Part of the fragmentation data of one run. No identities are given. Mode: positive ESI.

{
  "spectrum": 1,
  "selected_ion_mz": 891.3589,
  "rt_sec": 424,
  "mz_values": [184.8609,266.8748,415.1337,685.4332,809.2962,831.9019,841.2725,841.5809,841.8251,841.9178,842.2521,842.5815,842.9301,843.2465,845.3173,845.5637,847.0551,848.5715,848.8373,849.2384,849.5759,856.6016,859.5897,860.9376,861.2681,861.5942,861.9338,870.5949,870.8445,870.9365,871.3361,874.3334,888.6069,889.3557,889.6236,891.3595],
  "intensity_values": [2,1,6,1,1,1,2,15,1,22,14,8,4,2,1,2,2,2,2,1,1,1,1,4,6,5,1,1,2,2,1,1,1,2,3,100]
}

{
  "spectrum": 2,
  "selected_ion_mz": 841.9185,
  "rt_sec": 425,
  "mz_values": [115.0403,438.2837,438.7824,447.2827,467.3019,467.8056,496.3234,505.3301,554.3694,554.8687,583.8925,612.4050,786.7838,797.5372,797.7897,798.0385,798.2976,798.5410,805.5355,822.2296,822.5710,822.9175,823.2399,823.3162,823.5610,823.8027,838.3210,838.5700,840.0347,841.9172],
  "intensity_values": [1,1,1,1,2,2,2,1,1,1,1,1,1,2,1,4,2,1,1,3,6,1,2,2,3,1,2,1,1,100]
}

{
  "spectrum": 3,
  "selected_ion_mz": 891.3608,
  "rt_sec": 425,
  "mz_values": [184.8607,186.9730,228.9599,415.1333,416.1372,499.1926,812.3093,822.2321,822.5695,834.3193,834.8281,841.5823,841.9172,842.2497,842.5901,842.9145,843.2381,845.5674,845.8177,848.8269,849.0756,849.2486,849.5651,852.0741,852.5615,859.8303,860.9340,861.2604,861.5979,861.9327,870.8403,870.9327,871.6121,889.0980,889.6127,891.3602],
  "intensity_values": [1,1,1,4,2,1,1,1,1,1,1,15,19,13,6,2,1,1,1,1,1,1,1,1,1,1,4,4,3,1,1,1,1,1,2,100]
}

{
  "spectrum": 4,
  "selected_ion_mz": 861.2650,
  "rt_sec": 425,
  "mz_values": [195.0675,409.2588,612.4163,772.7791,786.7871,798.0471,798.2874,812.2944,820.3028,822.5632,823.3075,823.5513,823.8051,824.0569,825.0476,841.2469,841.5861,841.8361,841.9187,842.0551,842.2520,842.5884,842.9266,843.2588,847.1906,857.2631,857.3264,857.5941,857.8056,857.9297,858.0570,858.2674,858.3085,858.5823,859.5710,861.2649],
  "intensity_values": [2,3,2,2,2,2,3,3,2,2,7,4,5,2,2,3,38,2,49,2,31,18,7,3,2,7,3,5,3,3,3,2,2,3,10,100]
}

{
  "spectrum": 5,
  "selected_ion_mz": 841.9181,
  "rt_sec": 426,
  "mz_values": [117.0560,186.0985,244.1450,380.2388,438.2834,447.2892,467.3062,496.3251,525.3453,553.3597,554.8682,641.4326,797.5395,797.7928,798.0380,798.2837,805.5516,808.7908,822.2342,822.5667,822.9026,823.2292,823.3098,823.5605,823.8052,824.0608,837.8256,838.0570,838.3219,838.5651,838.8134,839.0601,839.2908,841.9185],
  "intensity_values": [1,1,1,1,1,1,1,2,1,1,1,1,2,2,2,3,1,1,3,5,2,1,2,3,1,1,1,2,1,2,1,1,2,100]
}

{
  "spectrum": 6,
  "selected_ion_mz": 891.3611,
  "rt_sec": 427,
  "mz_values": [184.8633,415.1352,416.1407,499.2036,822.5780,841.5835,841.9191,842.2518,842.5873,842.9278,843.2437,848.8225,849.2453,852.5786,860.0814,860.9323,861.2684,861.6008,861.9542,870.8358,888.6182,888.8516,889.6072,891.3606],
  "intensity_values": [1,4,1,1,1,5,6,5,4,1,1,1,1,1,1,1,1,1,1,1,1,1,1,100]
}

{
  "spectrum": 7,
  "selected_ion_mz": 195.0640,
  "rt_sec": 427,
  "mz_values": [83.0204,109.0017,110.0359,123.0095,138.0349,195.0646],
  "intensity_values": [5,4,29,11,100,24]
}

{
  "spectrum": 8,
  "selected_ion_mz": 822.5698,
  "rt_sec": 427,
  "mz_values": [158.1273,175.1038,184.8661,228.9619,233.1573,254.9667,268.9828,409.2592,447.3122,685.4257,686.4418,732.4896,750.2750,775.7810,776.2743,778.5275,779.0352,780.2811,786.5328,786.7886,787.0350,787.7673,790.5400,797.5489,808.7933,809.5359,819.5502,819.8062,820.0448,820.3038,820.5479,820.7621,821.0510,822.5707],
  "intensity_values": [8,3,4,3,3,3,4,3,3,5,4,3,2,5,3,3,4,3,2,4,4,3,3,3,4,3,7,4,6,2,8,5,4,100]
}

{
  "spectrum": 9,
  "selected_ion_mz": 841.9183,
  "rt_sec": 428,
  "mz_values": [117.0572,371.2304,380.2413,409.2623,409.7630,438.2808,467.2988,496.3265,525.3427,554.3692,612.4141,641.4326,738.5117,797.5438,797.7915,798.0357,798.2870,798.8007,801.5458,801.7957,822.2337,822.5723,822.9102,823.0664,823.2333,823.3126,823.5542,823.8011,838.0739,838.3121,839.0590,839.2956,841.9178],
  "intensity_values": [1,1,1,1,1,1,2,1,1,1,1,1,1,1,2,2,3,1,1,1,3,2,2,1,1,1,2,1,1,2,1,1,100]
}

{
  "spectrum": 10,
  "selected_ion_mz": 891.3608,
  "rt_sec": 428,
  "mz_values": [104.9557,184.8615,186.9685,229.1172,415.1336,416.1422,499.1990,822.2386,822.5762,841.5859,841.9151,842.2495,842.5847,842.9163,843.2620,845.3161,845.5725,848.8298,848.9146,849.0782,849.5825,852.5923,860.2577,860.3400,860.5924,860.9265,861.2677,861.5930,861.9319,862.2649,866.5867,870.9347,888.6085,889.3684,889.6131,891.3611],
  "intensity_values": [1,1,1,1,4,1,1,1,1,8,13,9,5,1,1,1,1,1,1,1,1,1,1,1,1,2,3,3,2,1,1,1,1,1,1,100]
}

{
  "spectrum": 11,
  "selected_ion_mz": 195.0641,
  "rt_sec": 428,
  "mz_values": [83.0200,109.0044,110.0356,123.0093,138.0349,139.0402,195.0633],
  "intensity_values": [6,5,35,18,100,6,30]
}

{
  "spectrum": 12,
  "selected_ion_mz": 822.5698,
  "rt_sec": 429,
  "mz_values": [158.1265,184.8660,228.9670,266.8709,268.9804,685.4403,686.4379,753.5234,761.2734,765.5060,767.7813,776.0223,776.2799,776.5234,777.8896,778.5362,779.0211,779.7762,780.0418,786.7889,787.0271,794.7177,801.5532,801.7773,802.0419,802.2794,808.5491,809.9552,819.0659,819.5460,819.8009,820.0540,820.3000,820.5522,821.0620,822.5704],
  "intensity_values": [6,5,3,4,4,11,5,5,4,3,4,7,5,3,4,4,3,5,4,6,6,3,3,4,3,4,3,4,4,6,9,9,6,4,5,100]
}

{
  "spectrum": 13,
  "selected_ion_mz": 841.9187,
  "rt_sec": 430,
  "mz_values": [380.7392,389.2412,409.2580,409.7623,438.2776,447.2928,467.8060,496.3255,525.3487,554.3652,698.4675,797.5471,797.7947,798.0434,798.2913,798.5365,801.0385,801.3015,801.5499,809.5408,822.2318,822.5665,822.9165,823.0585,823.3147,823.5665,823.8203,824.3106,824.5346,827.0590,838.0541,838.3175,838.5784,839.0503,839.5444,841.9174],
  "intensity_values": [1,1,1,1,1,1,1,1,1,1,1,1,2,2,2,1,1,1,1,1,3,3,2,1,1,2,1,1,1,1,1,1,1,1,1,100]
}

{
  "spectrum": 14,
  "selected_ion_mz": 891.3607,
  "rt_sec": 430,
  "mz_values": [186.9671,415.1368,554.3787,816.5702,822.2407,822.5676,841.5893,841.9174,842.2512,842.5875,842.9221,843.2621,845.5645,845.8296,848.5774,848.8228,848.8998,849.0797,849.2571,849.5739,852.3401,860.2584,860.5905,860.9296,861.2656,861.5995,861.9337,862.2642,870.5870,870.8391,871.5982,875.5950,877.8506,889.6061,889.8582,891.3594],
  "intensity_values": [1,6,1,1,1,2,19,25,25,9,4,1,2,1,1,3,2,3,2,1,1,1,2,4,6,4,2,2,1,1,2,1,1,2,1,100]
}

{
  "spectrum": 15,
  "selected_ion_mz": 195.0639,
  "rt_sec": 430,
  "mz_values": [83.0203,110.0364,111.0207,123.0101,138.0351,139.0392,195.0638],
  "intensity_values": [6,21,5,11,100,7,30]
}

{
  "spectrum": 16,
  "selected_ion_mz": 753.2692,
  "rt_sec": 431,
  "mz_values": [88.0748,184.8631,186.9710,228.9621,266.8739,357.8896,467.8064,519.2639,520.2607,587.5436,588.5435,641.4316,666.4581,685.4380,686.4383,710.2345,713.7348,713.9850,728.1267,732.2422,735.7462,736.2857,738.0830,738.5172,738.7521,739.0082,739.2629,739.4977,750.0091,750.2613,750.5121,750.7562,751.0038,751.1014,751.5056,753.2695],
  "intensity_values": [6,12,7,9,6,6,6,24,8,24,7,6,7,29,16,6,8,9,6,10,6,6,6,17,9,10,6,5,22,29,36,16,9,8,8,100]
}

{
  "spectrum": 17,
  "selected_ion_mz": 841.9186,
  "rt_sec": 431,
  "mz_values": [117.0571,157.0744,186.0993,215.1242,380.2373,409.2601,447.2819,467.3031,467.8025,496.3278,525.3481,753.0220,753.2668,795.5562,797.5355,797.7902,798.0404,798.2916,798.5386,800.7957,801.5510,801.7929,822.2350,822.5675,822.9065,823.0559,823.2363,823.3094,823.5604,824.0580,838.0721,838.3141,838.5596,839.3030,841.9183],
  "intensity_values": [1,1,1,1,1,1,1,2,1,2,1,1,1,1,1,2,3,1,1,1,1,1,2,2,1,1,1,2,2,1,1,1,1,1,100]
}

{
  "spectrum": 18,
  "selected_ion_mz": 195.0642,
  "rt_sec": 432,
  "mz_values": [83.0212,98.0223,110.0351,111.0198,123.0112,138.0355,195.0633],
  "intensity_values": [6,5,32,4,10,100,26]
}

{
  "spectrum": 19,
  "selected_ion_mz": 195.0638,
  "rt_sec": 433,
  "mz_values": [83.0199,109.0040,110.0361,123.0091,138.0352,139.0388,195.0642],
  "intensity_values": [8,6,21,13,100,5,26]
}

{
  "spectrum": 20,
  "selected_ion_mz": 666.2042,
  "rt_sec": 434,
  "mz_values": [184.8643,184.9538,186.9735,228.9634,254.9650,266.8741,268.9798,284.7970,346.7816,348.8823,366.8051,495.2536,496.2663,519.2563,520.2613,525.3464,551.3227,552.3402,587.5449,588.5494,608.3918,645.3589,647.9393,648.1943,651.4383,651.9404,662.6994,662.9406,663.1991,663.3403,663.4493,666.2047],
  "intensity_values": [20,5,10,11,10,6,9,7,7,10,7,8,9,48,11,5,9,8,18,5,12,6,6,6,6,5,17,12,12,8,14,100]
}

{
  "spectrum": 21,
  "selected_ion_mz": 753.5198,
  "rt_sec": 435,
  "mz_values": [88.0710,186.9687,228.9638,366.7979,438.2846,512.9993,519.2590,554.3690,583.3909,587.5495,588.5417,612.4095,641.4301,670.4581,685.4333,686.4390,687.4467,706.4695,713.9846,720.9924,732.2416,732.4951,738.5107,738.7565,739.0120,739.2535,739.5052,749.9207,750.0125,750.2564,750.5098,750.7618,751.2879,751.4984,751.6912,753.5182],
  "intensity_values": [10,10,5,5,6,6,15,5,4,17,4,4,6,5,27,13,5,5,6,5,9,6,16,22,19,8,7,5,16,32,24,19,6,13,5,100]
}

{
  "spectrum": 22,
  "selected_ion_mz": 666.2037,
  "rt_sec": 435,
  "mz_values": [104.9551,132.9562,172.9553,176.0404,184.8612,186.9693,214.9453,228.9688,254.9644,266.8753,268.9783,284.7993,340.0628,348.8839,438.2719,439.1942,467.3117,495.2573,519.2579,520.2607,551.3213,552.3386,554.3701,587.5524,588.5472,607.3883,608.3841,637.1743,645.3432,651.9379,662.7008,662.9523,663.1916,663.3440,663.4446,666.2039],
  "intensity_values": [5,7,6,6,7,13,7,7,15,6,11,12,6,10,5,5,10,15,57,10,15,6,7,25,10,8,6,5,6,6,9,13,16,6,16,100]
}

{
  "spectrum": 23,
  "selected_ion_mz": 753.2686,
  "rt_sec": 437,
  "mz_values": [88.0729,184.8635,228.9655,244.9326,268.9813,380.2359,409.2528,519.2591,587.5416,685.4376,686.4460,691.7136,706.2434,706.4774,713.9940,717.7400,728.4981,729.5089,732.4867,732.7408,735.7419,738.5144,738.7512,739.0068,739.2551,739.5095,750.0095,750.2515,750.5197,750.7526,750.9075,751.0131,751.0880,751.2753,751.5011,753.2684],
  "intensity_values": [9,6,5,6,5,5,4,13,11,22,10,5,4,5,7,5,6,4,6,5,5,5,11,14,9,5,23,24,25,17,5,15,5,6,9,100]
}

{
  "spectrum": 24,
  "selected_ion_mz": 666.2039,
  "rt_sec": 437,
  "mz_values": [104.9566,184.8647,185.8641,186.9677,228.9632,254.9664,268.9823,284.8005,346.7776,366.8126,439.2007,467.3012,468.3010,495.2694,496.2611,519.2579,520.2614,551.3265,587.5452,588.5491,645.3495,646.3563,651.4468,662.6986,662.9465,663.2009,663.4694,663.7057,664.4551,666.2042],
  "intensity_values": [18,22,7,12,6,6,20,14,7,9,6,6,6,7,8,69,18,19,29,9,11,8,7,8,13,13,11,11,9,100]
}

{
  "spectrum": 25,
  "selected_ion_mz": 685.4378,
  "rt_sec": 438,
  "mz_values": [104.9563,176.0405,184.8640,186.9673,214.9412,228.9610,255.9675,266.8727,268.9837,519.2579,520.2668,666.2020,666.4562,682.4266,683.3467,683.4285,685.4366],
  "intensity_values": [2,1,2,1,1,1,1,1,1,6,2,1,1,1,1,1,100]
}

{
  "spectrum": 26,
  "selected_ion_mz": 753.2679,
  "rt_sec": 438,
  "mz_values": [88.0735,104.9546,117.0564,184.8676,254.9654,268.9831,519.2553,520.2567,587.5500,641.4350,685.4335,686.4380,687.4350,713.4725,713.9898,717.4865,728.4971,729.4993,732.0001,732.2313,732.4958,735.9991,738.5099,738.7573,739.0067,739.2544,739.5074,740.0010,749.4987,750.0126,750.2657,750.5057,750.7574,750.9022,751.2660,753.2681],
  "intensity_values": [7,4,4,4,7,4,13,6,16,6,21,17,6,4,5,5,4,4,5,5,5,4,10,12,17,14,7,4,5,21,24,20,12,4,5,100]
}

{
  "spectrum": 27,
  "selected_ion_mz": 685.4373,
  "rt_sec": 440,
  "mz_values": [104.9570,176.0383,184.8650,186.9704,228.9648,266.8734,268.9833,346.7750,519.2582,520.2598,665.9536,680.9666,683.4449,685.4376],
  "intensity_values": [2,1,2,1,1,1,1,1,5,2,1,1,1,100]
}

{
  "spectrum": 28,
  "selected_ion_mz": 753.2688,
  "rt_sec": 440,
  "mz_values": [88.0738,104.9550,184.8631,186.9722,228.9579,254.9630,438.2844,519.2586,587.5427,588.5508,679.4677,685.4349,686.4399,706.7435,713.4877,713.7389,721.4849,728.2650,732.2419,738.5128,738.7604,739.0049,739.2611,739.5012,749.5169,750.0063,750.1102,750.2561,750.5089,750.7548,750.8969,751.0078,751.2615,751.2985,751.5002,753.2685],
  "intensity_values": [8,5,6,4,4,8,5,14,9,5,4,28,11,5,6,4,7,4,8,8,13,14,11,8,4,23,4,32,26,9,6,9,6,6,9,100]
}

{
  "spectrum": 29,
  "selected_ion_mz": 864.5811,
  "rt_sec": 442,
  "mz_values": [228.9639,786.7925,798.7871,816.3179,823.0634,823.3051,823.5568,823.8111,824.0512,824.3276,826.3177,826.5598,834.5840,841.2522,841.5858,841.9199,842.2535,842.5888,842.9252,843.2535,848.5796,848.8257,849.3181,860.5870,860.8408,860.9329,861.0941,861.2652,861.4689,861.6008,861.7082,861.7949,861.9370,862.2694,862.6042,862.9343],
  "intensity_values": [2,1,1,1,3,4,4,4,2,2,2,2,1,2,38,54,36,19,9,3,3,2,2,8,2,56,2,100,1,70,1,2,35,17,7,3]
}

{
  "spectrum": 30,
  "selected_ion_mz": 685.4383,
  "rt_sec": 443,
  "mz_values": [172.9536,184.8632,186.9710,242.8289,519.2572,520.2620,651.6959,665.9585,666.2097,666.4536,666.7001,683.4484,685.4383],
  "intensity_values": [1,2,1,1,6,2,1,1,1,1,1,1,100]
}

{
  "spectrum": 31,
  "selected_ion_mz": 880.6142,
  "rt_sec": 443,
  "mz_values": [389.2416,409.2624,525.3442,822.2411,822.5669,822.9064,823.5640,834.0682,834.3135,834.8188,835.0624,837.8297,838.3201,841.5897,841.9117,842.2571,851.2466,856.2647,856.5975,856.9238,857.2587,859.8411,860.0867,860.3500,860.5980,860.9310,861.2663,861.5985,861.9360,862.2639,869.3625,876.9458,877.8499,878.0917,878.3308,880.6120],
  "intensity_values": [3,3,3,3,5,3,3,3,3,5,4,3,3,5,7,6,3,8,9,6,4,4,4,3,5,19,23,19,6,5,4,5,4,4,3,100]
}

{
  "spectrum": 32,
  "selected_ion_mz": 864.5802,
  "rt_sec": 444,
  "mz_values": [254.9677,753.5356,822.8149,823.0529,823.3105,823.5626,823.8051,824.0535,824.3033,827.5654,834.3233,841.2567,841.5828,841.9205,842.2521,842.5868,842.9224,843.2534,848.5683,848.8278,849.0687,851.0595,860.3229,860.5883,860.8418,860.9310,861.0745,861.2659,861.4284,861.5994,861.7390,861.9365,862.0609,862.2698,862.5996,862.9377],
  "intensity_values": [2,1,2,3,6,5,5,3,2,1,2,1,48,59,42,21,10,3,2,2,3,1,1,5,3,66,2,100,2,67,1,33,2,17,7,3]
}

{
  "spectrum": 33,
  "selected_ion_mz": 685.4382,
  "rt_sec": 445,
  "mz_values": [104.9567,184.8652,186.9677,223.0423,228.9631,252.8601,266.8765,268.9825,355.0591,519.2562,520.2615,666.1982,685.4379],
  "intensity_values": [1,1,2,1,1,1,1,1,1,6,1,1,100]
}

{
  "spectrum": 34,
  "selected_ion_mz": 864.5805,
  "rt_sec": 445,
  "mz_values": [186.9733,268.9797,753.2750,753.5106,822.5629,823.0691,823.3175,823.5605,823.8089,824.0547,826.5689,827.0602,841.5847,841.7992,841.9192,842.2540,842.5854,842.9263,843.2596,845.5853,848.8307,849.3231,860.2537,860.5908,860.8406,860.9310,861.0856,861.1536,861.2663,861.6014,861.8200,861.9347,862.0520,862.2684,862.6033,862.9326],
  "intensity_values": [1,1,2,1,2,3,3,5,5,3,1,2,47,1,58,33,26,8,4,2,2,1,2,7,2,66,2,1,100,81,2,45,2,17,11,3]
}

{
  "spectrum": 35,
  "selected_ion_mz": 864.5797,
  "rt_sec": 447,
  "mz_values": [186.9699,798.0269,820.0469,822.8085,823.0575,823.3102,823.5555,823.8059,824.0567,824.3025,841.5847,841.9177,842.2510,842.5842,842.9205,843.2675,843.5960,848.5712,848.8180,849.0674,849.3238,849.5805,860.2489,860.5887,860.8270,860.9318,861.0665,861.1731,861.2652,861.4707,861.5999,861.9337,862.2678,862.5965,862.8356,862.9337],
  "intensity_values": [2,2,2,2,4,8,6,3,2,1,48,55,45,23,6,2,1,2,2,2,3,2,1,9,2,59,2,1,100,1,70,39,15,8,2,3]
}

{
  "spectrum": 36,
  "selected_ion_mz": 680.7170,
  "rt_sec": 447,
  "mz_values": [104.9566,172.9480,176.0356,176.9874,184.8648,186.9706,228.9618,244.9390,254.9627,266.8776,268.9820,284.7942,366.8078,409.2690,435.2780,519.2585,520.2689,551.3237,552.3215,580.3168,607.3997,636.9271,637.4333,641.4312,642.4635,663.4534,663.6956,664.4619,665.9681,666.2090,677.2151,677.3719,677.4675,677.7125,680.7130],
  "intensity_values": [15,7,8,7,19,28,11,9,16,13,25,7,10,7,10,69,24,8,8,7,8,13,8,7,7,14,7,8,7,16,17,12,17,14,100]
}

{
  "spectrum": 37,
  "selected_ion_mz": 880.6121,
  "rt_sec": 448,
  "mz_values": [254.9652,541.1174,611.9200,685.4392,787.0295,822.5770,823.3081,834.0640,834.3182,834.5727,834.8136,835.0641,838.3174,839.0441,841.5959,841.9241,842.2484,842.5841,856.2540,856.5883,856.9149,859.8290,860.0894,860.2610,860.3356,860.5909,860.9313,861.2646,861.6013,861.9384,862.2794,869.3616,876.9456,877.8422,878.8459,880.6118],
  "intensity_values": [3,5,3,4,3,5,3,5,6,3,5,4,3,4,4,5,6,4,5,12,3,4,4,3,4,7,26,29,23,8,3,4,5,3,3,100]
}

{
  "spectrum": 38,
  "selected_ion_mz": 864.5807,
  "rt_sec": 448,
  "mz_values": [753.2734,815.5543,816.0637,822.8157,823.0646,823.3140,823.5564,823.8135,824.0538,827.0494,829.5604,841.5851,841.9194,842.2513,842.5883,842.9221,843.2603,849.0940,849.3181,860.5945,860.8505,860.9321,861.0735,861.1779,861.2657,861.5997,861.7399,861.8218,861.9321,862.0919,862.2665,862.4103,862.6050,862.8210,862.9468,863.0786],
  "intensity_values": [1,1,1,1,3,6,6,4,2,1,1,39,52,44,23,10,4,1,2,6,1,69,2,2,100,74,1,2,39,1,19,1,7,2,4,1]
}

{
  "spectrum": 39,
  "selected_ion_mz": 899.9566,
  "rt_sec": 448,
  "mz_values": [254.9668,841.5858,841.9177,842.2527,842.5872,842.9227,843.2542,849.5768,851.2596,854.8441,856.5896,859.5723,859.8295,860.0792,860.3369,860.5608,875.6097,875.9340,876.2797,876.6043,880.2778,880.6127,880.9490,881.2748,881.6142,883.6227,883.8690,884.1234,884.3716,896.1113,896.3496,896.6155,896.8586,898.1194,898.3854,899.9600],
  "intensity_values": [2,77,100,85,42,20,8,4,2,4,2,4,6,3,4,3,4,7,4,3,11,12,9,3,4,3,3,5,4,4,5,4,4,4,4,42]
}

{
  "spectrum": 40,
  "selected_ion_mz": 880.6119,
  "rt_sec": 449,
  "mz_values": [525.3430,541.1192,822.5914,822.8965,823.3113,834.0628,834.3074,834.5578,834.8224,835.0569,837.8165,838.0613,838.5739,841.5848,841.9185,842.2502,842.5765,849.0763,856.2524,856.5899,856.9272,857.2646,859.5826,859.8316,860.0873,860.5848,860.9305,861.2645,861.5970,861.9298,876.6143,876.9489,877.8478,878.0817,878.5956,880.6116],
  "intensity_values": [4,3,4,4,3,6,7,6,4,5,5,6,3,7,9,8,3,4,4,12,6,5,3,3,6,8,25,27,21,12,3,5,4,3,3,100]
}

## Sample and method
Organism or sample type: Paenibacillus
Instrument: impact HD
Run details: material: bacterial culture extract; medium: Nutrient Broth; time: 96 h
Project: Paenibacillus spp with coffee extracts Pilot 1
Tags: Paenibacillus, Coffee
